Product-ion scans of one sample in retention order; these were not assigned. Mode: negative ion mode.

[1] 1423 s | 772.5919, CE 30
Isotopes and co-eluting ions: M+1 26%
n,Product m/z,Abundance
1,108.021,20
2,140.013,25
3,175.996,23
4,227.202,29
5,255.233,999
6,283.265,51
7,307.811,22
8,309.280,260
9,337.312,265
10,366.215,22
11,435.041,20
12,452.284,23
13,511.069,23
14,576.207,25

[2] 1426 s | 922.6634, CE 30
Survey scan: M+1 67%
n,Product m/z,Abundance
1,68.996,74
2,112.987,999
3,331.265,31

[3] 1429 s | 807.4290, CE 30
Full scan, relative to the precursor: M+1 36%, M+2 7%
n,Product m/z,Abundance
1,61.988,999
2,236.934,21
3,359.296,406
4,360.300,190
5,464.315,29
6,465.319,28

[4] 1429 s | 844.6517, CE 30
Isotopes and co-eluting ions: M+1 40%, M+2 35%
n,Product m/z,Abundance
1,70.011,999
2,70.013,966
3,113.038,566
4,203.917,502
5,534.576,468
6,626.645,657
7,677.425,476

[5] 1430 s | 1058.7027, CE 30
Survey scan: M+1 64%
n,Product m/z,Abundance
1,89.025,130
2,101.025,21
3,112.987,999
4,119.036,26
5,179.057,29
6,243.049,24
7,363.249,20

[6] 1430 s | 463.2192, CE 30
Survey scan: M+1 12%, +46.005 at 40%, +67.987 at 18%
n,Product m/z,Abundance
1,57.034,999
2,61.988,730
3,78.885,549
4,87.009,653
5,179.057,486
6,273.134,520
7,349.318,516
8,360.966,551

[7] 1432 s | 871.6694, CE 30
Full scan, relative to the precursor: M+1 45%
n,Product m/z,Abundance
1,61.988,999
2,152.997,25
3,365.343,27
4,366.346,25

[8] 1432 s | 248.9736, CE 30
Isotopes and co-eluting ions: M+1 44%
n,Product m/z,Abundance
1,87.926,5
2,112.987,50
3,228.990,14
4,248.974,999

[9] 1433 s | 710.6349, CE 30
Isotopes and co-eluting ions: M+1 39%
n,Product m/z,Abundance
1,61.988,140
2,117.136,62
3,140.177,55
4,157.055,59
5,186.817,61
6,224.030,62
7,236.210,56
8,255.233,120
9,267.233,724
10,364.359,245
11,365.344,387
12,390.375,77
13,406.370,124
14,408.386,999
15,408.999,65
16,420.385,759
17,628.605,95
18,664.628,142

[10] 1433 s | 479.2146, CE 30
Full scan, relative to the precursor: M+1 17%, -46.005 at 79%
n,Product m/z,Abundance
1,87.009,999
2,157.810,857
3,200.793,895
4,311.062,960
5,366.821,899

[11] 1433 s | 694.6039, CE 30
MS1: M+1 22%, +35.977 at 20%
n,Product m/z,Abundance
1,61.988,175
2,65.887,103
3,184.081,104
4,238.183,128
5,286.246,133
6,364.359,155
7,406.370,999
8,414.992,119
9,439.783,136
10,459.426,125
11,567.295,117
12,594.671,113

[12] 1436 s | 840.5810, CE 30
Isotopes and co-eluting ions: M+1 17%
n,Product m/z,Abundance
1,69.032,406
2,69.034,95
3,110.886,42
4,140.013,58
5,223.816,42
6,253.218,79
7,281.249,999
8,283.264,253
9,309.280,639
10,310.283,53
11,311.296,94
12,311.941,49
13,314.028,50
14,393.069,50
15,502.946,50
16,650.905,55
17,716.951,48
18,764.573,49

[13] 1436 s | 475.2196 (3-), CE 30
n,Product m/z,Abundance
1,108.031,836
2,115.556,649
3,118.094,677
4,146.553,616
5,153.092,897
6,162.039,590
7,166.727,780
8,187.866,661
9,256.856,772
10,282.282,737
11,327.595,720
12,388.423,739
13,432.596,853
14,542.644,759
15,809.935,795
16,1033.379,999
17,1384.893,739
18,1398.509,812

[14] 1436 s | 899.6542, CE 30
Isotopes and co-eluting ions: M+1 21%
n,Product m/z,Abundance
1,87.009,43
2,89.025,123
3,96.051,21
4,110.916,23
5,112.987,999
6,171.222,22
7,182.198,23
8,266.273,25
9,323.298,25
10,391.074,22
11,400.959,24
12,423.668,24
13,436.258,23
14,771.640,43
15,895.143,26

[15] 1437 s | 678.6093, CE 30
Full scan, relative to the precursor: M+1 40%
n,Product m/z,Abundance
1,61.988,926
2,124.963,791
3,179.079,880
4,179.087,875
5,226.108,993
6,264.002,893
7,267.310,895
8,286.845,816
9,294.327,800
10,333.651,909
11,486.879,999

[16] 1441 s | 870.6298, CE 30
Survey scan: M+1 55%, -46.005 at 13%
n,Product m/z,Abundance
1,78.959,309
2,96.971,41
3,152.997,560
4,281.249,409
5,365.343,999
6,366.346,44
7,393.374,27
8,417.242,30
9,501.336,159
10,519.346,95

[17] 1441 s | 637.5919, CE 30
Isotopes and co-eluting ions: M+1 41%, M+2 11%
n,Product m/z,Abundance
1,73.942,783
2,73.982,751
3,108.009,808
4,115.884,773
5,135.911,908
6,311.203,845
7,360.707,804
8,372.210,896
9,436.115,912
10,591.583,999
11,606.503,804
12,609.146,840

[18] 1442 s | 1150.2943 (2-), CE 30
n,Product m/z,Abundance
1,168.044,105
2,290.088,382
3,291.091,63
4,771.572,24
5,771.644,999
6,772.647,782
7,773.649,183
8,1175.815,42
9,1176.821,57
10,1466.907,105
11,1467.917,233
12,1468.918,83

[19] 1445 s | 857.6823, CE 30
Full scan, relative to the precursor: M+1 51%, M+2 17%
n,Product m/z,Abundance
1,78.959,309
2,122.986,31
3,168.044,999
4,797.659,927
5,798.660,114

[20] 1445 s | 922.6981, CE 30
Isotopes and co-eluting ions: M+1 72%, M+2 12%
n,Product m/z,Abundance
1,112.987,71
2,259.243,87
3,303.233,999
4,304.236,60
5,357.281,22
6,558.431,44
7,576.441,183

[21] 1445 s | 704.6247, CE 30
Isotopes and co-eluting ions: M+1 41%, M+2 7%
n,Product m/z,Abundance
1,51.070,174
2,57.001,201
3,70.036,192
4,112.987,999
5,188.049,209
6,255.233,306
7,295.962,210
8,332.185,201
9,404.389,419
10,480.183,212
11,500.436,208
12,649.501,238
13,658.616,288
14,681.584,210

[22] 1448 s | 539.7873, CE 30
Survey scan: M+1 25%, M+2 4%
n,Product m/z,Abundance
1,63.053,939
2,73.984,901
3,153.058,908
4,178.986,932
5,240.798,827
6,276.221,807
7,277.069,917
8,325.880,966
9,385.076,942
10,389.242,947
11,411.427,999

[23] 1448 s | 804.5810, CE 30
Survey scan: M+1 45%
n,Product m/z,Abundance
1,86.915,49
2,86.957,52
3,100.904,64
4,135.888,47
5,135.957,52
6,146.186,49
7,180.094,55
8,205.184,52
9,255.233,603
10,281.249,999
11,362.289,62
12,527.204,60
13,606.807,57

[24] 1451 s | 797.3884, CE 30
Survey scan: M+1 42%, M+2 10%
n,Product m/z,Abundance
1,61.988,999

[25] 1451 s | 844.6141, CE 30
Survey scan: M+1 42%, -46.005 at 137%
n,Product m/z,Abundance
1,61.988,45
2,67.967,46
3,71.091,54
4,78.959,424
5,152.997,752
6,255.233,371
7,281.249,479
8,283.264,103
9,309.280,101
10,337.312,608
11,339.327,999
12,365.343,224
13,367.359,64
14,459.974,49
15,475.321,93
16,493.331,70
17,557.989,50
18,641.180,45

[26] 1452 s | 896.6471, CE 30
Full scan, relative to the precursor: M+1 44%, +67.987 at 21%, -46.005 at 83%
n,Product m/z,Abundance
1,68.996,27
2,78.959,179
3,112.987,999
4,152.997,249
5,190.843,26
6,227.841,45
7,281.249,161
8,303.234,54
9,304.237,38
10,326.821,26
11,331.264,60
12,391.359,344
13,393.375,96
14,527.351,50
15,594.383,28
16,799.423,26
17,818.660,30
18,842.598,26

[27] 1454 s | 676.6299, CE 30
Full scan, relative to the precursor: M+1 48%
n,Product m/z,Abundance
1,55.009,790
2,166.111,771
3,168.003,762
4,217.198,828
5,243.848,890
6,269.031,811
7,363.667,999
8,394.821,873
9,457.501,932
10,529.950,976
11,611.107,859

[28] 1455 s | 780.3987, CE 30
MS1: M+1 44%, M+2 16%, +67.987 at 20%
n,Product m/z,Abundance
1,58.068,844
2,64.020,815
3,138.151,846
4,147.149,816
5,154.176,868
6,181.960,873
7,216.823,783
8,296.078,793
9,304.690,941
10,309.951,928
11,343.239,994
12,423.393,999
13,453.969,913
14,594.322,992

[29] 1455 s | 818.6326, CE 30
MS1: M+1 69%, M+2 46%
n,Product m/z,Abundance
1,82.082,679
2,148.149,688
3,208.873,721
4,218.959,547
5,227.817,640
6,469.731,669
7,587.508,671
8,627.228,665
9,637.344,684
10,696.937,612
11,742.896,786
12,799.255,999

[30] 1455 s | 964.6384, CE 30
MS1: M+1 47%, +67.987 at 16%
n,Product m/z,Abundance
1,112.987,999
2,138.871,24
3,171.965,22
4,285.170,25
5,331.264,118
6,365.343,99
7,896.374,28
8,947.089,26

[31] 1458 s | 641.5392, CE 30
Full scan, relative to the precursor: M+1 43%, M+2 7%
n,Product m/z,Abundance
1,65.044,826
2,75.005,837
3,133.173,824
4,182.807,799
5,196.037,905
6,311.669,793
7,373.988,845
8,426.065,999

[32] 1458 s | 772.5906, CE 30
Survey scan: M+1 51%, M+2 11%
n,Product m/z,Abundance
1,98.124,43
2,253.218,999
3,281.248,76
4,283.265,108
5,305.317,48
6,309.280,445
7,339.328,348
8,452.923,52
9,577.566,66
10,634.549,57
11,690.076,54

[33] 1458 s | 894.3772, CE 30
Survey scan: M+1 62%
n,Product m/z,Abundance
1,91.955,35
2,94.078,40
3,103.871,39
4,115.922,999
5,139.912,40
6,158.976,264
7,201.137,45
8,215.947,42
9,217.950,43
10,222.854,35
11,303.233,239
12,657.911,44
13,780.523,47
14,856.887,47

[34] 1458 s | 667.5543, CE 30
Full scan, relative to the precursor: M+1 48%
n,Product m/z,Abundance
1,57.034,896
2,156.131,983
3,205.943,999
4,253.822,976
5,481.213,981

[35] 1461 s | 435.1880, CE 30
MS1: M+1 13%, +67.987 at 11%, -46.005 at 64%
n,Product m/z,Abundance
1,57.034,848
2,87.009,932
3,99.046,999
4,334.014,707

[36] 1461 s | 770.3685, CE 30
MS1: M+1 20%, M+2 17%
n,Product m/z,Abundance
1,118.835,101
2,122.075,111
3,153.010,101
4,321.280,999
5,335.296,666
6,373.089,140
7,401.439,112
8,532.122,102

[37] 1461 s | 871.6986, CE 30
n,Product m/z,Abundance
1,61.988,99
2,78.959,374
3,87.009,123
4,118.060,21
5,126.901,20
6,152.997,119
7,168.044,979
8,253.217,191
9,281.249,329
10,282.253,26
11,337.311,78
12,365.343,93
13,366.346,110
14,541.568,24
15,640.005,22
16,654.522,21
17,811.674,999
18,812.676,157

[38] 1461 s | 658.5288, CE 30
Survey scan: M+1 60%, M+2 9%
n,Product m/z,Abundance
1,61.988,999
2,83.917,185
3,139.143,211
4,146.886,215
5,253.778,184
6,267.972,252
7,286.197,236
8,307.328,207
9,327.210,211
10,352.944,232
11,447.336,253
12,460.223,228
13,500.097,218
14,527.919,254
15,617.447,213
16,621.158,237

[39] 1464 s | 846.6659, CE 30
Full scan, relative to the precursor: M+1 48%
n,Product m/z,Abundance
1,61.988,187
2,70.011,44
3,78.959,133
4,152.997,175
5,154.000,20
6,227.202,96
7,255.233,999
8,281.249,85
9,282.252,66
10,337.312,152
11,339.327,121
12,340.330,181
13,341.334,51

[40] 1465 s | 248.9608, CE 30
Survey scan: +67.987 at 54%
n,Product m/z,Abundance
1,103.921,39
2,112.987,999
3,154.975,22
4,228.990,28

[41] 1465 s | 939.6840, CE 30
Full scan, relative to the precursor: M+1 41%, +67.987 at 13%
n,Product m/z,Abundance
1,104.985,31
2,112.987,999
3,168.044,36
4,216.935,23
5,297.829,31
6,544.798,35
7,614.259,27
8,617.259,30
9,676.658,29
10,811.674,133

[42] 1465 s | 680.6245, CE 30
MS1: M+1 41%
n,Product m/z,Abundance
1,61.988,999
2,72.891,751
3,99.032,715
4,106.103,757
5,111.858,632
6,148.025,764
7,170.024,701
8,202.786,795
9,269.712,867
10,354.870,715
11,396.211,719
12,425.724,795
13,478.045,717
14,594.141,743
15,607.390,809

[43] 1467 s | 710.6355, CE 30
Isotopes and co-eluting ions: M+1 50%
n,Product m/z,Abundance
1,51.036,793
2,53.951,856
3,61.988,998
4,88.058,880
5,119.872,852
6,167.805,872
7,320.038,933
8,468.667,940
9,693.434,999

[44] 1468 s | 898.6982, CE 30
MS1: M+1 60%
n,Product m/z,Abundance
1,112.987,48
2,199.829,36
3,200.881,34
4,254.232,33
5,279.233,287
6,281.249,999
7,293.326,33
8,303.233,249
9,304.237,341
10,307.264,57
11,425.400,33
12,433.893,34
13,556.415,41
14,574.426,56
15,600.003,36
16,656.198,38
17,670.245,37
18,755.615,33

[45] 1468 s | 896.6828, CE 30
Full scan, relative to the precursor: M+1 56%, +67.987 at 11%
n,Product m/z,Abundance
1,112.987,55
2,259.243,73
3,303.233,999
4,304.237,50
5,532.412,45
6,550.424,137

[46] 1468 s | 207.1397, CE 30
n,Product m/z,Abundance
1,92.996,17
2,103.921,42
3,118.994,114
4,123.007,13
5,123.948,13
6,139.002,19
7,142.993,17
8,162.984,602
9,163.005,44
10,166.994,49
11,181.010,32
12,187.000,53
13,207.140,999

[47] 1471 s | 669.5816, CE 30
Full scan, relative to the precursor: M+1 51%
n,Product m/z,Abundance
1,52.981,69
2,59.951,54
3,61.988,999
4,153.830,70
5,174.826,57
6,210.166,60
7,228.272,67
8,250.292,57
9,400.844,68
10,415.154,72
11,531.076,69
12,541.735,57
13,597.978,62
14,662.553,67
15,666.550,75

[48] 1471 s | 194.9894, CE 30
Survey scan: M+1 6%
n,Product m/z,Abundance
1,92.930,23
2,130.994,999
3,131.997,24
4,194.990,22

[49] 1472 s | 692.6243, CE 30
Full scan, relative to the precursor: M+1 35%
n,Product m/z,Abundance
1,61.988,183
2,69.059,853
3,69.061,999
4,78.039,165
5,132.050,203
6,203.248,181
7,271.082,208
8,381.015,211
9,388.362,173
10,390.375,236
11,444.920,215
12,672.425,219

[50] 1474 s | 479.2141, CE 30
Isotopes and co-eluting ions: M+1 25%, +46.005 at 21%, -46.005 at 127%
n,Product m/z,Abundance
1,61.988,805
2,63.905,900
3,66.976,756
4,83.991,880
5,87.009,999
6,162.922,842
7,171.121,861
8,225.016,811
9,269.056,874
10,342.794,888
11,401.047,800

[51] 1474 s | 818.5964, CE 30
n,Product m/z,Abundance
1,78.959,47
2,134.127,28
3,135.130,31
4,141.972,28
5,152.997,126
6,180.095,29
7,208.972,31
8,255.233,999
9,260.120,36
10,281.248,47
11,301.162,37
12,331.247,33
13,339.327,229
14,395.935,31
15,396.397,31
16,399.758,36
17,431.332,36

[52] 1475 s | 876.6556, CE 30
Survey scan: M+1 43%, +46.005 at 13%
n,Product m/z,Abundance
1,62.004,40
2,78.959,44
3,97.906,32
4,103.985,29
5,196.039,46
6,252.722,44
7,331.265,999
8,332.269,53
9,365.343,431
10,445.371,34
11,540.564,35
12,708.638,40
13,853.699,46

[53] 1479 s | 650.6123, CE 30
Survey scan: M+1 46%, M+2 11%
n,Product m/z,Abundance
1,227.802,999
2,248.104,604
3,263.071,603
4,386.171,601

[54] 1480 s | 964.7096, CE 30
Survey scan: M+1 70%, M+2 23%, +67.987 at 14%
n,Product m/z,Abundance
1,168.044,58
2,205.197,22
3,224.070,29
4,259.244,111
5,303.233,999
6,393.374,578
7,394.378,28
8,618.453,62

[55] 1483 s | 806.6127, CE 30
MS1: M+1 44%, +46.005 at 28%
n,Product m/z,Abundance
1,57.952,59
2,57.996,57
3,70.098,93
4,70.100,233
5,70.991,54
6,125.839,53
7,137.984,54
8,140.013,66
9,240.183,63
10,259.244,57
11,288.262,59
12,303.233,999
13,395.666,60
14,502.370,55
15,520.378,107
16,549.326,57
17,625.687,61
18,679.002,65

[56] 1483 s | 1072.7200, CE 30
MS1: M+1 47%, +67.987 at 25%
n,Product m/z,Abundance
1,89.025,74
2,101.025,57
3,112.987,999
4,113.025,65
5,243.049,26
6,634.616,72
7,958.729,22

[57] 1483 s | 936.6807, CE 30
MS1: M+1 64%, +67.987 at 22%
n,Product m/z,Abundance
1,65.959,21
2,112.987,999
3,135.104,20
4,173.919,20
5,443.052,24
6,486.681,26
7,605.273,22
8,887.003,23

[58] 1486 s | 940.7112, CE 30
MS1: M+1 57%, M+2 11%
n,Product m/z,Abundance
1,82.019,20
2,112.987,114
3,168.044,23
4,207.164,20
5,261.771,21
6,281.249,999
7,282.252,42
8,305.697,21
9,391.359,393
10,607.602,20
11,613.744,23
12,634.261,21
13,934.461,23

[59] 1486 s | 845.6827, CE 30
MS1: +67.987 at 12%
n,Product m/z,Abundance
1,78.959,335
2,152.997,42
3,168.044,999
4,227.890,20
5,253.217,50
6,255.233,23
7,281.249,307
8,337.312,96
9,339.327,23
10,785.659,914
11,786.661,107

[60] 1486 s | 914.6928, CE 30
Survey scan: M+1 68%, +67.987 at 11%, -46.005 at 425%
n,Product m/z,Abundance
1,112.987,232
2,168.044,66
3,253.217,145
4,255.233,213
5,281.249,999
6,282.252,52
7,309.280,44
8,337.311,21
9,365.343,463
10,391.359,108
11,393.374,74

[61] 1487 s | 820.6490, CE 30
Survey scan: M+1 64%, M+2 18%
n,Product m/z,Abundance
1,227.202,25
2,255.233,999

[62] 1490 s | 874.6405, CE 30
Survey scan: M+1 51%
n,Product m/z,Abundance
1,61.075,22
2,71.014,32
3,78.959,52
4,89.025,44
5,101.025,42
6,140.013,93
7,154.196,21
8,196.039,126
9,229.197,30
10,279.232,31
11,280.237,27
12,283.243,292
13,327.234,406
14,367.359,999
15,368.363,25
16,422.403,25
17,436.271,23
18,512.205,22

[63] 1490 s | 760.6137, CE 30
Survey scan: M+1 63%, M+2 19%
n,Product m/z,Abundance
1,68.996,337
2,112.987,999
3,255.233,173
4,308.315,21
5,312.045,21
6,338.315,26
7,384.896,21
8,627.602,25
9,727.028,26
10,740.754,26

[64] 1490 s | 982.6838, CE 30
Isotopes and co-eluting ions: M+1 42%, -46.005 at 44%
n,Product m/z,Abundance
1,83.008,23
2,98.910,20
3,112.987,999
4,141.102,26
5,174.227,23
6,233.080,22
7,275.318,22
8,320.035,23
9,405.057,22
10,463.995,23
11,526.827,27
12,551.949,23
13,553.421,22
14,652.893,25
15,684.396,27
16,918.451,26

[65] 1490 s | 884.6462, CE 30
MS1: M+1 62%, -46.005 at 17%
n,Product m/z,Abundance
1,78.959,299
2,106.984,52
3,152.997,584
4,281.249,443
5,379.358,999
6,380.361,112
7,389.301,64
8,393.373,78
9,445.341,52
10,515.352,98
11,533.360,92
12,562.300,69
13,570.683,62

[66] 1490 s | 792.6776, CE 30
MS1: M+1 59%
n,Product m/z,Abundance
1,87.009,999
2,127.041,452
3,138.168,46
4,144.993,246
5,145.052,913
6,305.031,47
7,335.881,65
8,366.914,47
9,393.842,48
10,465.926,46
11,492.079,50
12,571.782,54

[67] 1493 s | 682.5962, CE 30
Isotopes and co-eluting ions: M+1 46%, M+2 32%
n,Product m/z,Abundance
1,52.986,715
2,58.929,677
3,73.963,639
4,121.846,675
5,269.078,759
6,292.325,745
7,427.250,999

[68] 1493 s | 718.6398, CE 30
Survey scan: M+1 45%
n,Product m/z,Abundance
1,89.020,490
2,117.958,495
3,213.832,501
4,244.075,492
5,282.168,591
6,406.244,553
7,414.992,492
8,418.405,999
9,455.694,494
10,476.051,620

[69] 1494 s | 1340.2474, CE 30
n,Product m/z,Abundance
1,105.895,83
2,123.158,90
3,134.046,105
4,159.075,86
5,229.043,171
6,255.306,96
7,263.239,113
8,344.770,85
9,390.374,340
10,406.370,93
11,598.593,105
12,616.606,417
13,644.821,85
14,646.618,999
15,799.995,113
16,999.799,106
17,1234.849,98
18,1296.277,98

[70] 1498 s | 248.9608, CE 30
n,Product m/z,Abundance
1,103.921,38
2,112.987,999

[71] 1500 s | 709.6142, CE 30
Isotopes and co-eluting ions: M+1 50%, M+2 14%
n,Product m/z,Abundance
1,61.988,999
2,97.262,23

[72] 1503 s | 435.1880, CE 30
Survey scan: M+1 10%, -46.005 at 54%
n,Product m/z,Abundance
1,57.034,999
2,61.988,791
3,72.933,767
4,87.009,913
5,132.901,746
6,180.985,931
7,368.258,880

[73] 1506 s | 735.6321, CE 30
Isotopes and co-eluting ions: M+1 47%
n,Product m/z,Abundance
1,61.988,999
2,87.009,99
3,106.058,23
4,146.962,21
5,149.187,23
6,228.190,28
7,525.288,22
8,582.389,28
9,715.344,25

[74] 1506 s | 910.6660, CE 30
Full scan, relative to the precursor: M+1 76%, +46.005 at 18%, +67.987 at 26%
n,Product m/z,Abundance
1,68.996,81
2,112.987,999

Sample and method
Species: Homo sapiens
Mass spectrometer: Thermo Q Exactive Orbitrap
Extract: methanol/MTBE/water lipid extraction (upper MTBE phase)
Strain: MiaPaCa-2
Material: pancreatic cancer cells
Sample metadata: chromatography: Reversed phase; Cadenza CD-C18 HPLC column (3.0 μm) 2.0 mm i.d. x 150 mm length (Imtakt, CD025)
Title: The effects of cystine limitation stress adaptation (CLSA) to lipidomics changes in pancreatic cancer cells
